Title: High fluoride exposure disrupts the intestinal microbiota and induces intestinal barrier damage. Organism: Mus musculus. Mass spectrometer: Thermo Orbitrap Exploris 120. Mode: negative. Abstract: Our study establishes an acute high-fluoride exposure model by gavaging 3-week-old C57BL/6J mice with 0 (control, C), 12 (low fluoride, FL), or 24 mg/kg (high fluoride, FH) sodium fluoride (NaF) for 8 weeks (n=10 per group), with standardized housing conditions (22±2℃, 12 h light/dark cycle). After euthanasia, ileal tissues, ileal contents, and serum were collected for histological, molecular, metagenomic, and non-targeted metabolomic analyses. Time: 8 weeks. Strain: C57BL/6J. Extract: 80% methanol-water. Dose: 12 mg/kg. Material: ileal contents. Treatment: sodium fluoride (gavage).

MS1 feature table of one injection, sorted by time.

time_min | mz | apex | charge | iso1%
0.02 | 88.988 | 1.2e6 | - | -
0.04 | 146.938 | 1.7e6 | - | -
0.07 | 88.988 | 1.3e6 | - | -
0.07 | 146.938 | 1.8e6 | - | -
0.08 | 89.024 | 2.9e6 | - | -
0.10 | 88.988 | 1.4e6 | - | -
0.13 | 88.988 | 1.2e6 | - | -
0.14 | 89.024 | 2.9e6 | - | -
0.16 | 146.938 | 1.7e6 | - | -
0.18 | 88.988 | 1.3e6 | - | -
0.20 | 89.024 | 2.9e6 | - | -
0.23 | 146.938 | 1.7e6 | - | -
0.24 | 88.988 | 1.3e6 | - | -
0.27 | 89.024 | 2.9e6 | - | -
0.29 | 146.938 | 1.7e6 | - | -
0.31 | 146.938 | 1.7e6 | - | -
0.37 | 88.988 | 1.3e6 | - | -
0.43 | 146.938 | 1.8e6 | - | -
0.44 | 88.988 | 1.6e6 | - | -
0.45 | 75.009 | 1.5e6 | - | -
0.49 | 146.938 | 1.8e6 | - | -
0.50 | 88.988 | 1.1e6 | - | -
0.51 | 170.833 | 1.1e6 | 1 | 6
0.51 | 197.852 | 6.6e5 | 1 | 7
0.51 | 168.836 | 6.2e5 | - | -
0.51 | 195.855 | 5.2e5 | - | -
0.52 | 304.908 | 4.1e5 | 1 | 18
0.53 | 158.978 | 1.3e6 | 1 | 12
0.53 | 291.028 | 2.9e6 | 1 | 10
0.53 | 202.119 | 1.7e6 | 1 | 8
0.53 | 75.009 | 1.5e6 | - | -
0.53 | 259.078 | 1.4e6 | 1 | 17
0.53 | 391.127 | 1.4e6 | - | -
0.53 | 280.999 | 7.4e5 | - | -
0.53 | 299.022 | 6.9e5 | - | -
0.53 | 436.125 | 6.2e5 | 1 | 20
0.53 | 259.141 | 5.0e5 | 1 | 12
0.53 | 393.128 | 4.6e5 | - | -
0.53 | 301.019 | 4.2e5 | - | -
0.53 | 290.020 | 4.0e5 | - | -
